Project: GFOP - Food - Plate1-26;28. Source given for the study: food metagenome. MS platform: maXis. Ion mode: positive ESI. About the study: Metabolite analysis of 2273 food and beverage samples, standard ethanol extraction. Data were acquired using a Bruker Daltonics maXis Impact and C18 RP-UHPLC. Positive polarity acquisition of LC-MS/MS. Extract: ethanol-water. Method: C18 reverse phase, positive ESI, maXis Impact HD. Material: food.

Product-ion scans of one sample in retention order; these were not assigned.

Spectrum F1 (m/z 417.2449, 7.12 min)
[
81.070: 10.71
95.085: 9.53
98.985: 22.01
109.102: 12.28
119.087: 7.32
121.100: 10.19
123.118: 7.77
133.101: 6.67
137.133: 7.90
147.117: 6.07
149.020: 5.09
149.135: 10.52
155.011: 100.00
161.134: 10.32
175.149: 12.21
245.226: 13.39
263.238: 26.46
]

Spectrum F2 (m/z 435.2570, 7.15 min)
[
81.071: 9.34
95.086: 17.09
98.985: 37.06
107.088: 5.27
109.103: 16.03
121.103: 5.78
123.117: 8.36
133.102: 7.34
135.118: 7.77
147.118: 5.68
155.011: 55.47
161.133: 6.22
163.150: 7.11
173.022: 16.85
245.229: 12.37
263.240: 23.40
337.277: 100.00
338.281: 21.62
]

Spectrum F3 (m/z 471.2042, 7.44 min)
[
149.025: 24.85
150.026: 1.99
184.076: 2.58
217.090: 5.07
235.100: 2.91
383.118: 9.50
384.122: 1.01
451.222: 1.10
469.202: 1.83
471.204: 100.00
]

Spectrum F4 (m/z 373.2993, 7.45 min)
[
95.087: 9.72
109.101: 4.50
123.117: 4.82
141.129: 12.89
245.227: 5.38
253.256: 5.23
263.242: 6.37
355.285: 4.92
371.280: 100.00
]

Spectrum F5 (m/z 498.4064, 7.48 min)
[
85.102: 24.93
89.061: 68.07
133.087: 100.00
155.179: 31.62
177.113: 61.23
178.118: 19.15
184.074: 29.17
199.206: 14.14
221.139: 11.55
239.153: 15.05
243.236: 15.20
283.179: 18.99
327.207: 36.18
355.217: 15.05
433.199: 14.28
481.379: 41.94
496.340: 13.07
]

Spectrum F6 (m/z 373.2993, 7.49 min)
[
81.071: 6.71
85.103: 5.47
95.087: 14.65
107.086: 4.20
109.101: 11.28
119.088: 4.22
123.118: 5.00
133.102: 4.07
135.119: 4.24
137.133: 5.55
155.144: 27.71
245.230: 4.73
253.254: 6.81
263.241: 6.66
299.261: 4.33
355.288: 6.24
371.282: 100.00
]

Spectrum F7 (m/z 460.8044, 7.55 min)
[
102.067: 21.73
121.066: 77.05
177.115: 32.60
184.077: 20.99
200.105: 22.72
247.206: 66.41
291.237: 39.74
339.297: 62.70
459.254: 100.00
]

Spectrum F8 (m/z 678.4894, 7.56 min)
[
89.060: 39.16
121.064: 18.31
133.087: 92.48
165.093: 18.19
177.115: 43.21
184.075: 93.75
209.118: 13.95
221.141: 13.22
247.209: 81.93
248.211: 19.73
273.225: 9.92
291.234: 100.00
292.238: 24.04
335.261: 15.12
535.319: 9.50
661.460: 40.58
662.460: 16.99
678.488: 43.14
]

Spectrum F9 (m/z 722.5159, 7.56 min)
[
85.102: 9.06
89.060: 28.15
121.065: 9.98
131.071: 9.28
133.086: 100.00
147.082: 12.07
149.096: 9.04
165.092: 17.14
177.114: 45.12
221.142: 11.66
247.209: 76.32
273.225: 9.75
291.235: 92.09
292.239: 19.29
335.261: 14.88
705.486: 32.03
706.492: 13.73
722.514: 58.79
]

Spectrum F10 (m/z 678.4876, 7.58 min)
[
89.060: 30.40
121.065: 11.46
133.087: 80.96
147.082: 13.87
165.092: 17.88
177.114: 37.84
184.075: 40.48
221.141: 12.68
247.209: 69.09
248.212: 16.44
273.223: 11.20
291.234: 100.00
292.239: 20.78
335.262: 13.50
535.321: 9.25
661.459: 38.72
662.465: 17.08
678.488: 42.72
]

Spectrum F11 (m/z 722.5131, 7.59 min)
[
89.060: 31.59
121.066: 11.95
131.072: 10.68
133.087: 91.89
134.090: 8.94
147.081: 13.54
165.092: 17.70
177.114: 47.97
221.140: 11.19
247.208: 81.35
248.212: 15.41
273.224: 13.85
291.235: 100.00
292.239: 23.11
335.262: 14.82
705.489: 38.11
706.495: 15.10
722.515: 71.53
]

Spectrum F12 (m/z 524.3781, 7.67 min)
[
104.108: 24.07
125.000: 5.72
184.075: 100.00
185.077: 5.14
341.309: 5.05
353.307: 7.18
506.365: 4.12
524.378: 23.08
]

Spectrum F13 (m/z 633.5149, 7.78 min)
[
155.146: 3.02
183.177: 5.50
291.235: 3.55
383.320: 6.84
405.298: 3.02
411.351: 17.86
412.355: 5.92
413.361: 5.88
433.333: 9.52
434.342: 3.23
439.391: 5.03
440.380: 3.46
441.389: 3.04
461.367: 3.74
467.413: 5.20
468.422: 3.63
489.392: 3.36
633.515: 100.00
]

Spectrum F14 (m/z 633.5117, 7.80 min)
[
183.175: 4.50
184.072: 4.56
261.226: 2.62
383.322: 7.96
385.330: 3.59
405.298: 3.94
411.352: 16.67
412.353: 7.86
433.335: 6.25
434.337: 2.68
439.385: 9.03
440.387: 3.65
461.367: 4.02
467.414: 8.11
468.418: 2.54
489.398: 3.55
631.363: 2.87
633.515: 100.00
]

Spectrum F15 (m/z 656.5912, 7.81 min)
[
133.085: 5.02
653.430: 100.00
654.438: 49.80
]

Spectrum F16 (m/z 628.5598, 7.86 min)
[
85.105: 4.46
95.086: 6.28
109.102: 6.49
127.111: 5.94
155.145: 10.83
183.175: 20.51
211.205: 9.46
270.319: 9.43
383.320: 42.43
384.322: 12.04
411.352: 100.00
412.357: 28.27
413.356: 7.25
433.334: 6.28
439.385: 39.01
440.383: 8.13
467.413: 34.13
468.420: 7.58
]

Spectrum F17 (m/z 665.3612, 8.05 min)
[
184.074: 2.79
589.438: 2.75
622.037: 9.99
623.045: 2.32
663.248: 20.07
663.474: 56.05
665.359: 100.00
]

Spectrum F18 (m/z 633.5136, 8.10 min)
[
127.113: 2.76
155.144: 4.02
183.176: 5.17
383.319: 6.43
384.326: 2.74
405.303: 5.19
411.350: 16.76
412.357: 8.17
413.356: 3.04
433.331: 9.55
434.339: 3.92
439.382: 7.31
440.387: 2.76
461.365: 4.17
467.416: 6.94
489.399: 3.05
493.394: 3.80
633.514: 100.00
]

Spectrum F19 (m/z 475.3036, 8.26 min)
[
147.119: 4.36
223.064: 5.73
251.048: 79.25
252.053: 8.27
299.065: 6.56
307.111: 100.00
308.117: 19.46
363.176: 90.23
364.180: 23.67
419.238: 8.42
]

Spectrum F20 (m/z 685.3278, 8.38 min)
[
184.075: 32.93
353.270: 5.63
682.455: 1.64
685.327: 100.00
]

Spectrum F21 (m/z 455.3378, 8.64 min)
[
452.525: 5.96
455.338: 100.00
]

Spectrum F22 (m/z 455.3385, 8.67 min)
[
452.522: 11.27
453.526: 5.29
455.339: 100.00
]

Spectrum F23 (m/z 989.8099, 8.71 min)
[
379.284: 6.99
633.513: 100.00
634.516: 41.43
635.519: 10.29
]

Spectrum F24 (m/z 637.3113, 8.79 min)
[
147.118: 8.12
337.027: 29.13
393.089: 37.21
394.093: 6.96
411.352: 5.11
412.354: 7.58
469.122: 5.35
525.185: 33.52
526.189: 9.53
581.249: 100.00
582.252: 38.18
583.250: 6.59
633.513: 9.81
634.515: 52.78
635.519: 17.40
637.310: 35.99
]

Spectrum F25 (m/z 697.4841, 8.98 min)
[
81.070: 8.26
95.087: 5.10
123.118: 7.29
135.116: 6.82
137.135: 7.73
184.074: 86.33
185.076: 4.24
245.227: 4.86
263.238: 22.28
337.277: 21.22
338.279: 5.54
597.491: 8.50
599.510: 100.00
600.509: 52.25
601.518: 19.12
602.522: 4.56
]

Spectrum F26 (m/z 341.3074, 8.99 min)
[
85.101: 17.11
95.085: 15.30
97.099: 9.52
107.085: 4.94
109.102: 17.41
123.118: 8.86
149.131: 4.58
184.077: 10.00
265.281: 4.76
284.298: 5.48
285.279: 9.46
324.327: 10.72
341.306: 100.00
]

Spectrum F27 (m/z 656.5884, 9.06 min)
[
155.144: 6.32
184.073: 100.00
264.270: 10.94
355.286: 8.99
383.323: 8.73
411.347: 15.37
439.378: 7.95
466.406: 4.95
467.412: 10.88
493.424: 6.84
653.439: 5.47
]

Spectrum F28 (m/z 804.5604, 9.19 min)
[
86.097: 6.43
146.982: 74.66
164.992: 4.60
184.075: 37.04
185.078: 4.34
263.240: 3.15
465.243: 6.17
599.509: 26.83
600.511: 11.70
621.492: 71.19
622.495: 29.17
623.500: 9.21
745.486: 63.77
746.491: 26.90
747.495: 9.44
804.561: 100.00
]

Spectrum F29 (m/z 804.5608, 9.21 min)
[
86.096: 4.12
146.982: 80.42
164.992: 5.55
184.074: 37.08
185.077: 6.69
465.244: 6.14
599.510: 25.54
600.513: 12.27
621.492: 74.46
622.495: 31.08
623.502: 9.29
745.486: 66.31
746.490: 32.18
747.494: 9.14
804.560: 100.00
]

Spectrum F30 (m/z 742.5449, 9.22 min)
[
263.238: 6.05
265.254: 5.33
306.282: 11.45
337.277: 4.12
599.507: 4.84
601.525: 100.00
602.529: 48.22
603.536: 20.01
604.543: 5.96
]

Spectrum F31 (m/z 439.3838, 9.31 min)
[
123.118: 62.45
183.177: 61.82
439.387: 100.00
]

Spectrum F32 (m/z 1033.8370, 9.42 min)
[
423.312: 16.15
424.316: 4.08
633.513: 100.00
634.516: 37.96
635.518: 8.62
]

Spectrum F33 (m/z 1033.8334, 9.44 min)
[
423.313: 15.48
424.317: 4.17
633.512: 100.00
634.517: 38.40
635.519: 8.12
]

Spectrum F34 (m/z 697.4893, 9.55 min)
[
95.084: 8.70
123.115: 5.54
149.130: 6.12
155.010: 10.44
175.145: 5.17
184.074: 57.03
227.127: 6.12
260.239: 7.17
263.238: 20.41
337.278: 24.48
338.282: 8.23
397.235: 5.75
597.498: 6.43
599.510: 100.00
600.512: 42.68
601.521: 19.84
694.458: 11.13
695.481: 5.33
]

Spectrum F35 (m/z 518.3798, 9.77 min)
[
184.073: 4.74
305.131: 25.46
306.136: 4.39
361.194: 100.00
362.199: 25.63
417.257: 46.48
418.258: 14.66
473.318: 22.49
474.324: 13.02
]

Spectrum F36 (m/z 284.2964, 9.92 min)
[
112.077: 4.06
115.055: 15.67
135.044: 33.28
143.049: 13.95
151.103: 4.02
159.044: 5.60
171.043: 20.56
173.059: 5.78
201.055: 100.00
202.060: 4.43
266.284: 4.74
284.295: 14.18
]

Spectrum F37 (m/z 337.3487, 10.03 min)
[
81.069: 89.27
88.077: 80.91
95.087: 100.00
109.100: 81.65
184.070: 61.82
]

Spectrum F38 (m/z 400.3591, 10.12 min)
[
103.054: 3.23
130.065: 26.20
131.071: 2.86
137.061: 2.52
148.075: 44.56
149.078: 6.16
177.091: 2.28
400.360: 100.00
]

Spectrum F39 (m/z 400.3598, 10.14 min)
[
103.054: 8.47
115.055: 2.77
130.065: 36.08
131.069: 4.39
148.076: 58.15
149.077: 5.59
400.360: 100.00
]

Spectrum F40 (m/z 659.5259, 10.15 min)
[
99.082: 1.66
127.114: 1.70
183.176: 1.96
184.075: 14.90
355.285: 9.13
356.288: 2.49
377.268: 5.15
381.304: 3.00
383.323: 2.98
403.280: 1.98
437.371: 3.90
438.371: 2.04
459.350: 1.90
460.343: 1.74
521.457: 7.95
522.460: 4.04
543.440: 7.03
659.526: 100.00
]

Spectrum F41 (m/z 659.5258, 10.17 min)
[
109.102: 2.12
183.177: 3.39
184.075: 13.22
355.285: 10.34
356.292: 3.58
377.266: 4.32
381.301: 2.63
383.315: 3.79
409.339: 4.22
437.367: 9.19
438.364: 2.31
515.409: 2.37
521.460: 17.86
522.462: 8.33
523.468: 2.54
543.449: 4.81
544.448: 3.05
659.528: 100.00
]

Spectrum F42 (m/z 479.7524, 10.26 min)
[
198.186: 27.91
306.277: 100.00
439.324: 51.46
]

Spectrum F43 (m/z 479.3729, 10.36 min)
[
167.072: 13.28
173.022: 22.41
256.301: 17.07
479.372: 100.00
]

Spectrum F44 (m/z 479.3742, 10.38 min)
[
173.019: 55.22
439.316: 20.94
479.372: 100.00
]

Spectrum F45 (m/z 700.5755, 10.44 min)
[
184.074: 38.33
252.270: 10.96
264.269: 100.00
265.272: 19.75
282.280: 14.20
502.500: 5.08
520.513: 14.54
521.515: 5.91
599.509: 6.42
682.565: 6.74
]

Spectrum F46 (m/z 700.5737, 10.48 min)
[
184.074: 100.00
252.268: 8.87
263.236: 4.63
264.270: 63.13
265.273: 13.04
282.279: 8.17
337.276: 10.88
355.285: 5.75
409.335: 4.11
520.511: 9.80
521.512: 6.10
559.476: 7.33
599.503: 20.31
600.509: 14.77
601.521: 6.92
682.562: 4.24
]

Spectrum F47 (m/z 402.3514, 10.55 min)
[
136.052: 37.55
137.059: 100.00
138.066: 47.00
149.060: 6.23
149.098: 5.00
150.067: 15.62
151.074: 6.23
163.076: 8.97
177.091: 77.69
178.095: 14.95
191.106: 6.49
402.350: 65.87
]

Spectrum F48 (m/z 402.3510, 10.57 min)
[
136.051: 32.64
137.059: 100.00
138.066: 43.29
149.060: 4.03
149.096: 4.14
150.068: 15.14
163.075: 10.31
177.091: 70.07
178.094: 8.91
191.106: 5.95
402.350: 53.22
]

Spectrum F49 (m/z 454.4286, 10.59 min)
[
109.100: 5.24
187.038: 27.29
198.187: 14.59
226.216: 22.88
227.221: 5.80
244.219: 6.73
254.248: 25.76
255.252: 13.40
451.381: 6.67
452.523: 100.00
]

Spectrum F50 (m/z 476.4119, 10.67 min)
[
137.060: 8.92
151.076: 28.56
165.056: 15.72
165.092: 6.95
167.070: 100.00
168.074: 11.72
179.069: 6.26
193.088: 14.59
203.104: 7.04
207.101: 20.56
217.142: 8.37
221.119: 9.18
235.131: 10.97
235.153: 6.34
308.298: 6.92
333.243: 6.71
431.356: 71.63
432.359: 21.74
]

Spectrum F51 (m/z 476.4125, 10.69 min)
[
137.059: 12.65
151.077: 31.03
165.055: 16.98
165.090: 11.02
167.070: 100.00
168.072: 7.24
177.090: 8.95
179.070: 11.38
189.091: 8.39
193.086: 21.20
203.103: 7.87
207.102: 21.01
217.124: 6.88
221.119: 9.31
235.133: 7.20
413.342: 6.84
431.354: 87.30
432.356: 34.25
]

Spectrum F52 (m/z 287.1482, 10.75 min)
[
115.054: 23.17
115.962: 4.24
135.044: 38.87
138.092: 6.51
143.048: 18.58
151.100: 5.79
159.042: 6.39
171.045: 14.50
173.059: 9.63
201.056: 100.00
202.058: 10.15
210.883: 5.31
228.892: 7.27
230.889: 4.28
233.900: 4.99
238.874: 4.99
287.149: 5.08
]

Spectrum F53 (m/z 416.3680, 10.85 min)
[
150.068: 17.18
151.076: 100.00
152.081: 17.46
177.092: 6.29
191.108: 19.51
416.368: 25.00
]

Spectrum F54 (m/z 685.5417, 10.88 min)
[
95.087: 3.04
184.076: 6.22
185.078: 2.21
339.295: 4.34
383.316: 8.87
384.311: 2.35
405.299: 5.11
407.316: 10.11
408.330: 3.32
429.300: 8.07
430.300: 2.60
547.474: 2.51
575.507: 7.49
576.503: 2.40
597.489: 5.39
598.496: 4.50
683.441: 4.06
685.543: 100.00
]

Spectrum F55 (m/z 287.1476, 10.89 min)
[
115.054: 11.42
115.962: 6.97
116.972: 4.05
135.043: 44.53
143.048: 25.37
151.100: 9.84
159.042: 4.05
171.044: 19.13
173.060: 6.97
201.055: 100.00
202.059: 15.67
210.889: 9.64
228.893: 6.57
238.881: 4.20
]

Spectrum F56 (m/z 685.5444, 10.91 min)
[
184.072: 3.45
263.233: 1.99
381.300: 3.21
383.319: 7.56
384.324: 2.89
403.288: 2.71
405.299: 3.70
407.320: 8.18
408.327: 4.02
409.329: 6.06
429.302: 6.54
547.483: 2.27
575.508: 10.10
576.514: 3.17
597.479: 4.44
598.490: 2.33
683.450: 3.81
685.543: 100.00
]

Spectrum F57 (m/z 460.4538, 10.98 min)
[
93.069: 4.41
121.100: 6.08
147.117: 5.36
203.178: 4.69
292.305: 6.98
306.319: 6.03
307.329: 4.46
308.297: 8.98
309.303: 4.80
320.333: 6.75
324.332: 15.95
335.355: 5.13
336.329: 32.15
337.331: 7.48
360.360: 5.25
440.389: 7.42
457.372: 5.13
460.454: 100.00
]

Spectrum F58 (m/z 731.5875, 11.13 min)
[
183.177: 1.91
184.074: 37.87
185.077: 4.18
225.224: 2.23
265.178: 7.01
293.211: 9.88
311.224: 2.55
337.164: 2.10
439.378: 4.85
467.419: 2.50
503.372: 2.11
509.424: 2.68
523.483: 2.05
531.405: 11.52
532.413: 4.43
575.508: 2.47
599.512: 2.25
731.586: 100.00
]

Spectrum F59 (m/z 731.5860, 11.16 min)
[
184.073: 45.21
185.079: 3.19
225.223: 2.07
265.179: 9.16
293.211: 12.89
337.164: 2.58
439.382: 5.07
440.389: 3.10
461.365: 2.93
467.418: 2.05
503.379: 2.74
531.403: 8.00
532.417: 3.40
599.503: 2.70
729.473: 2.07
729.528: 2.28
729.573: 2.62
731.584: 100.00
]

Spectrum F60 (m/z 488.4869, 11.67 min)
[
107.085: 5.80
133.103: 5.17
147.121: 5.17
336.320: 12.01
336.371: 5.86
346.349: 8.53
352.365: 6.91
362.382: 4.64
364.359: 36.91
365.362: 6.15
486.406: 4.41
486.475: 5.40
488.487: 100.00
]
